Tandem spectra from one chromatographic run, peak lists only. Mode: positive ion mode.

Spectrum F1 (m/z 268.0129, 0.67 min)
|m/e|relative abundance|
|:---|:---|
|84.9598|60|
|130.9819|40|
|155.0019|35|
|173.0122|69|
|180.0141|41|
|186.9942|40|
|201.0072|38|
|219.0179|57|
|244.9967|78|
|263.0071|100|

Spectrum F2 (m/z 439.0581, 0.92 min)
|m/e|relative abundance|
|:---|:---|
|138.0554|21|
|163.0392|100|
|166.0522|16|
|237.0070|47|
|240.0213|15|
|255.0180|24|
|256.0127|20|
|258.0325|18|
|280.0125|20|
|411.0692|14|

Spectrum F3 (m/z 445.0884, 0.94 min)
|m/e|relative abundance|
|:---|:---|
|161.0211|100|
|162.0266|8|
|163.0415|11|
|234.0374|46|
|235.0446|7|
|240.0219|6|
|256.0170|4|
|258.0322|5|
|280.0170|6|
|298.0285|4|

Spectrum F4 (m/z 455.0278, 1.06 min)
|m/e|relative abundance|
|:---|:---|
|145.0303|9|
|163.0390|100|
|166.0518|7|
|171.0678|10|
|234.9724|9|
|237.0071|12|
|252.9831|9|
|275.9756|9|
|294.0945|23|
|429.0773|9|

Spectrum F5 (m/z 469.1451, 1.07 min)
|m/e|relative abundance|
|:---|:---|
|138.0550|89|
|140.0684|100|
|152.0722|25|
|163.0412|29|
|166.0497|73|
|203.0727|21|
|208.0636|26|
|230.0844|25|
|258.0768|44|
|290.1067|30|

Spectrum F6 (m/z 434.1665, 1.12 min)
|m/e|relative abundance|
|:---|:---|
|132.0458|19|
|149.0247|7|
|150.0552|32|
|163.0405|6|
|218.0813|30|
|219.0878|5|
|254.1044|6|
|272.0856|5|
|272.1125|100|
|273.1163|22|

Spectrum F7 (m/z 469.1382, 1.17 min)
|m/e|relative abundance|
|:---|:---|
|138.0551|24|
|140.0682|100|
|166.0523|13|
|230.0841|5|
|258.0761|14|

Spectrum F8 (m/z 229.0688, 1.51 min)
|m/e|relative abundance|
|:---|:---|
|84.9606|22|
|119.0501|10|
|143.0033|9|
|147.0441|61|
|164.9834|43|
|188.9963|12|
|197.0420|100|
|198.0478|11|
|200.9211|18|
|229.0678|50|

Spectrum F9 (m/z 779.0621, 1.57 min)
|m/e|relative abundance|
|:---|:---|
|158.9964|13|
|163.0391|100|
|177.0074|13|
|218.9998|17|
|237.0071|99|
|255.0180|38|
|264.9865|18|
|273.0281|15|
|409.0076|21|
|454.9974|45|

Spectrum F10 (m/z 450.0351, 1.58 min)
|m/e|relative abundance|
|:---|:---|
|163.0390|18|
|184.9757|28|
|202.9863|31|
|237.0068|30|
|255.0174|100|
|256.0211|13|
|273.0278|87|
|321.0288|17|
|339.0374|12|
|365.0178|12|

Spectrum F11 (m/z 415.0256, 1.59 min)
|m/e|relative abundance|
|:---|:---|
|103.0142|5|
|119.0079|14|
|132.9872|41|
|135.0458|7|
|145.0283|10|
|163.0390|100|
|164.0423|9|
|225.0143|9|
|234.9826|14|
|283.0224|5|

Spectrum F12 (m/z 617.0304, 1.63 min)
|m/e|relative abundance|
|:---|:---|
|131.0018|23|
|150.9916|37|
|163.0391|100|
|177.0071|24|
|220.9973|20|
|237.0070|68|
|255.0175|29|
|264.9869|43|
|436.9882|20|
|454.9986|66|

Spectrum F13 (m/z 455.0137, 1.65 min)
|m/e|relative abundance|
|:---|:---|
|163.0390|65|
|218.9996|12|
|237.0070|87|
|238.0143|11|
|255.0176|100|
|256.0240|6|
|273.0282|62|
|274.0339|8|
|321.0308|9|
|339.0445|14|

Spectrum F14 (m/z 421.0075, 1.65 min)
|m/e|relative abundance|
|:---|:---|
|163.0413|19|
|251.9758|40|
|269.9821|100|
|287.9949|9|
|311.9956|10|
|317.9865|21|
|335.9929|33|
|354.0101|21|
|361.9728|34|
|379.9900|21|

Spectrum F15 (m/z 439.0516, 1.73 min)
|m/e|relative abundance|
|:---|:---|
|203.0227|28|
|231.0177|30|
|234.9899|24|
|237.0074|19|
|249.0280|21|
|255.0175|100|
|273.0280|79|
|393.0505|22|
|411.0596|37|
|429.0696|19|

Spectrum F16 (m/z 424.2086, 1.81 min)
|m/e|relative abundance|
|:---|:---|
|110.0714|41|
|140.0701|12|
|153.0567|12|
|156.0768|100|
|175.0756|32|
|193.0861|47|
|201.0911|17|
|219.1018|41|
|237.1161|16|
|424.2079|82|

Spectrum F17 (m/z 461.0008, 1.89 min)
|m/e|relative abundance|
|:---|:---|
|123.1184|17|
|147.0440|77|
|202.1080|29|
|242.9977|24|
|260.1165|21|
|261.0046|94|
|279.0190|15|
|299.0199|100|
|317.0305|56|
|343.0158|17|

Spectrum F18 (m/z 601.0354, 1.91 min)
|m/e|relative abundance|
|:---|:---|
|131.0016|17|
|147.0441|100|
|150.9915|18|
|158.9967|16|
|177.0071|17|
|239.0234|19|
|248.0528|16|
|264.9866|25|
|282.9969|12|
|454.9981|30|

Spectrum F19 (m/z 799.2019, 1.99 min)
|m/e|relative abundance|
|:---|:---|
|185.0421|83|
|186.0457|7|
|191.0552|15|
|203.0525|17|
|209.9849|6|
|231.0476|50|
|266.9821|5|
|396.0901|15|
|426.1007|100|
|427.1040|21|

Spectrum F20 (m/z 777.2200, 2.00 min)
|m/e|relative abundance|
|:---|:---|
|166.0499|88|
|167.0534|9|
|181.0369|13|
|194.0448|100|
|195.0484|11|
|196.0605|59|
|212.0554|36|
|224.0555|94|
|225.0593|12|
|242.0658|20|

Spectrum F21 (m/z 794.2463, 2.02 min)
|m/e|relative abundance|
|:---|:---|
|166.0500|19|
|181.0369|10|
|194.0448|19|
|196.0605|61|
|197.0639|6|
|212.0554|11|
|224.0555|100|
|225.0593|13|
|242.0659|52|
|243.0692|6|

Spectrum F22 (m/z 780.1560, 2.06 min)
|m/e|relative abundance|
|:---|:---|
|145.0305|10|
|166.0523|14|
|177.0548|38|
|185.0422|100|
|194.0473|12|
|199.0394|11|
|203.0558|13|
|231.0477|68|
|396.0907|83|
|397.0951|17|

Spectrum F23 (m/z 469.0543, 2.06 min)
|m/e|relative abundance|
|:---|:---|
|157.0498|23|
|158.9763|23|
|166.0524|14|
|171.0653|100|
|177.0548|14|
|216.9796|13|
|234.9900|38|
|239.9957|14|
|249.9797|13|
|291.9901|24|

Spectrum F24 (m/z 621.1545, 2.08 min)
|m/e|relative abundance|
|:---|:---|
|177.0567|5|
|184.1696|16|
|185.0421|100|
|186.0486|7|
|203.0555|14|
|231.0478|55|
|232.0531|4|
|287.0574|5|
|396.0903|69|
|397.0945|16|

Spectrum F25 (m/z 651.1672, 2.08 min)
|m/e|relative abundance|
|:---|:---|
|141.8414|7|
|177.0571|9|
|185.0421|96|
|186.0490|7|
|191.0572|11|
|203.0558|26|
|231.0477|49|
|426.1015|100|
|427.1128|23|
|539.1036|6|

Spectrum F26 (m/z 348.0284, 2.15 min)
|m/e|relative abundance|
|:---|:---|
|151.9819|17|
|181.9931|42|
|209.9889|100|
|212.0011|21|
|221.9890|21|
|237.9844|26|
|239.9960|44|
|255.9952|45|
|265.9798|35|
|307.0007|22|

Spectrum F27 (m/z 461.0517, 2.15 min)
|m/e|relative abundance|
|:---|:---|
|84.9599|100|
|102.9703|24|
|103.0390|21|
|215.0223|21|
|224.0233|71|
|240.0183|52|
|242.0336|46|
|258.0287|41|
|277.9968|78|
|296.0077|61|

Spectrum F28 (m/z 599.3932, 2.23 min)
|m/e|relative abundance|
|:---|:---|
|84.0818|12|
|91.0103|6|
|102.0928|100|
|123.1181|12|
|124.1218|7|
|136.0632|10|
|202.1098|11|
|216.1275|24|
|298.2049|7|
|599.3968|64|

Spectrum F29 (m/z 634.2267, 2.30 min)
|m/e|relative abundance|
|:---|:---|
|93.0335|12|
|121.0648|14|
|149.0598|39|
|153.0910|14|
|177.0547|35|
|181.0859|32|
|198.0527|11|
|209.0809|100|
|210.0843|15|
|216.0633|25|

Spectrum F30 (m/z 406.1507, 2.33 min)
|m/e|relative abundance|
|:---|:---|
|85.0285|8|
|123.0441|5|
|138.0549|4|
|166.0500|100|
|167.0534|20|
|194.0448|15|
|195.0524|5|

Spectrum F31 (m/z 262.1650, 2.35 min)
|m/e|relative abundance|
|:---|:---|
|84.9598|100|
|85.0294|5|
|102.9702|23|
|120.9809|11|
|166.0505|7|
|168.1385|39|
|169.1442|4|
|186.1489|83|
|187.1548|10|
|209.9882|5|

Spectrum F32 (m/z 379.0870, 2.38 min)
|m/e|relative abundance|
|:---|:---|
|95.0104|51|
|96.0183|43|
|97.0261|60|
|113.0210|49|
|125.0209|34|
|127.0366|40|
|141.0522|66|
|157.0471|49|
|169.0472|100|
|379.0879|21|

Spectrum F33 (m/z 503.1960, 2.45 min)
|m/e|relative abundance|
|:---|:---|
|137.0598|100|
|138.0653|11|
|161.0598|18|
|175.0753|27|
|187.0758|13|
|251.1066|25|
|279.1019|23|
|291.1014|11|
|311.1266|37|
|323.1339|9|

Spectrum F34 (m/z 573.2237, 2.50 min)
|m/e|relative abundance|
|:---|:---|
|86.0608|20|
|145.0626|18|
|238.1491|4|
|248.1297|4|
|266.1433|12|
|282.1171|9|
|313.1266|4|
|444.1883|6|
|458.4828|4|
|573.2213|100|

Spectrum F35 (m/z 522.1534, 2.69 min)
|m/e|relative abundance|
|:---|:---|
|213.0903|17|
|247.0423|22|
|263.0665|21|
|330.0858|16|
|376.0853|100|
|377.0895|24|
|378.1046|15|
|419.1273|34|
|447.1217|47|
|522.1520|35|

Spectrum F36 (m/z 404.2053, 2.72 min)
|m/e|relative abundance|
|:---|:---|
|89.0607|18|
|102.0550|26|
|227.1283|26|
|289.1475|15|
|292.1541|47|
|307.1580|16|
|324.1805|100|
|325.1828|23|
|333.1382|16|
|342.1969|16|

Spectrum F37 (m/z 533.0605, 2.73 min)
|m/e|relative abundance|
|:---|:---|
|325.0081|4|
|343.0127|16|
|361.0233|100|
|362.0267|19|
|379.0338|18|
|380.0382|4|
|429.0484|4|
|487.0545|31|
|488.0580|8|
|505.0654|6|

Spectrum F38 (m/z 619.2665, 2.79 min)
|m/e|relative abundance|
|:---|:---|
|231.0460|24|
|248.1303|11|
|262.1462|20|
|280.1540|100|
|287.0543|74|
|296.1326|9|
|421.1816|11|
|458.2036|27|
|587.2386|45|
|588.2465|9|

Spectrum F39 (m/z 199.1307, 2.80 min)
|m/e|relative abundance|
|:---|:---|
|88.9685|24|
|100.0757|26|
|106.9921|17|
|125.0026|40|
|128.9507|100|
|135.9453|37|
|146.9613|80|
|153.9560|26|
|158.9613|43|
|199.1304|54|

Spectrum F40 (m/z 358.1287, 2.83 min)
|m/e|relative abundance|
|:---|:---|
|145.0284|28|
|177.0546|100|
|178.0581|11|
|288.1639|11|

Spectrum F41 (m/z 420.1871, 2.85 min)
|m/e|relative abundance|
|:---|:---|
|107.0500|9|
|121.0647|15|
|185.1344|5|
|231.1389|16|
|249.1483|100|
|250.1515|15|
|267.1619|8|
|287.0545|28|
|288.0586|20|
|367.1458|11|

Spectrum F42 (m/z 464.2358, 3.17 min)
|m/e|relative abundance|
|:---|:---|
|86.0965|11|
|125.0013|5|
|184.0733|100|
|185.0763|6|

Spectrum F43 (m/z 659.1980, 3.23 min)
|m/e|relative abundance|
|:---|:---|
|315.0548|6|
|316.0619|5|
|329.0658|18|
|331.0807|100|
|332.0845|21|
|497.1441|12|

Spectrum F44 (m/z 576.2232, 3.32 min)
|m/e|relative abundance|
|:---|:---|
|263.0773|18|
|280.1044|20|
|319.1155|21|
|337.1217|66|
|369.1482|36|
|397.1432|34|
|398.1517|16|
|429.1693|100|
|430.1757|27|
|501.1915|28|

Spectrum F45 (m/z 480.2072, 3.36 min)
|m/e|relative abundance|
|:---|:---|
|121.0664|11|
|133.0661|7|
|185.1346|8|
|203.1461|9|
|213.1304|8|
|231.1378|19|
|249.1484|100|
|250.1515|23|
|259.1357|7|
|427.1675|10|

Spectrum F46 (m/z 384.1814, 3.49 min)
|m/e|relative abundance|
|:---|:---|
|105.0699|100|
|106.0743|12|
|228.1632|9|
|232.9283|19|
|242.1775|5|
|244.1375|12|
|250.9423|10|
|342.2066|6|
|352.1612|15|
|384.1804|48|

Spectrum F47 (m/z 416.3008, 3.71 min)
|m/e|relative abundance|
|:---|:---|
|210.1490|21|
|228.1601|14|
|242.1750|44|
|260.1854|100|
|261.1887|18|
|273.2246|9|
|279.2110|6|
|315.1275|8|
|333.1333|33|
|416.3033|10|

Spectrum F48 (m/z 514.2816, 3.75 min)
|m/e|relative abundance|
|:---|:---|
|140.0698|4|
|177.0550|24|
|232.9294|4|
|298.1122|13|
|299.1169|5|
|313.1342|10|
|314.1413|4|
|328.1534|30|
|329.1626|4|
|514.2789|100|

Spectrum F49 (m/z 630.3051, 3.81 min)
|m/e|relative abundance|
|:---|:---|
|81.0700|19|
|231.0473|16|
|268.0916|12|
|273.1852|16|
|294.1568|17|
|305.2102|29|
|312.1614|26|
|465.2415|100|
|466.2440|28|
|483.2516|18|

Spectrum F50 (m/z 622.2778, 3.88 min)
|m/e|relative abundance|
|:---|:---|
|184.0760|5|
|221.0560|7|
|278.0770|9|
|349.1804|28|
|493.2341|88|
|494.2385|33|
|578.2622|6|
|604.2719|5|
|605.2692|5|
|622.2740|100|

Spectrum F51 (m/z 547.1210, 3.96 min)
|m/e|relative abundance|
|:---|:---|
|104.1079|34|
|121.0662|23|
|147.0454|11|
|184.0735|100|
|201.0543|6|
|352.0622|29|
|353.0630|10|
|428.2444|41|
|530.2986|8|
|547.1198|43|

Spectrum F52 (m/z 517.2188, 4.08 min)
|m/e|relative abundance|
|:---|:---|
|104.1074|4|
|137.0613|9|
|184.0760|8|
|349.1989|12|
|405.1757|4|
|405.2250|100|
|406.2281|28|
|407.2380|6|
|517.2147|20|

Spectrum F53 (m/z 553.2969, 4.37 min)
|m/e|relative abundance|
|:---|:---|
|86.0969|10|
|104.1079|5|
|125.0011|5|
|184.0734|100|
|185.0788|5|
|553.2973|83|

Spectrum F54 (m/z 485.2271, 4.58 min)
|m/e|relative abundance|
|:---|:---|
|81.0706|4|
|90.9775|12|
|95.0862|5|
|107.0864|5|
|134.9834|17|
|342.2101|6|
|373.2351|100|
|374.2379|22|
|469.2395|12|

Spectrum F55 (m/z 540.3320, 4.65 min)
|m/e|relative abundance|
|:---|:---|
|140.0699|3|
|284.1311|6|
|324.1642|8|
|324.2018|10|
|325.1683|5|
|338.1801|3|
|340.1976|8|
|354.2067|29|
|355.2175|9|
|540.3312|100|

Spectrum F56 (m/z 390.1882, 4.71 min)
|m/e|relative abundance|
|:---|:---|
|149.0234|100|
|167.0339|11|
|255.0903|14|
|267.0901|15|
|269.1060|24|
|285.1004|22|
|287.1171|6|
|331.1572|7|
|349.1690|14|
|367.1793|16|

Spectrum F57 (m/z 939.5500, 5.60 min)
|m/e|relative abundance|
|:---|:---|
|497.1805|19|
|498.1835|11|
|556.1956|85|
|557.1974|44|
|558.1947|13|
|629.2250|100|
|630.2276|54|
|631.2263|19|
|661.2515|44|
|662.2540|23|

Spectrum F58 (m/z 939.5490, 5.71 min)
|m/e|relative abundance|
|:---|:---|
|497.1811|16|
|556.1956|78|
|557.1972|39|
|558.1955|14|
|597.1971|9|
|629.2250|100|
|630.2276|54|
|631.2256|17|
|661.2513|40|
|662.2542|25|

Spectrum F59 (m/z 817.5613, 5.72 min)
|m/e|relative abundance|
|:---|:---|
|451.2126|8|
|465.2280|9|
|466.2336|7|
|495.2757|4|
|538.2571|30|
|539.2646|100|
|540.2675|38|
|541.2715|5|
|817.5630|42|

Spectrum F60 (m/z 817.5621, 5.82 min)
|m/e|relative abundance|
|:---|:---|
|451.2124|8|
|465.2291|9|
|466.2349|7|
|495.2750|4|
|538.2574|32|
|539.2647|100|
|540.2680|37|
|541.2705|4|
|817.5635|40|

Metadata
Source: Zea mays with Bacillus subtilis
MS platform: Q-Exactive
Preparation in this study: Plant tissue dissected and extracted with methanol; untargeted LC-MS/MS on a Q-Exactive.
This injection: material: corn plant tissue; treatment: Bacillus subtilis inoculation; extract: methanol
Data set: Corn-Bacillus Interaction V
Tags: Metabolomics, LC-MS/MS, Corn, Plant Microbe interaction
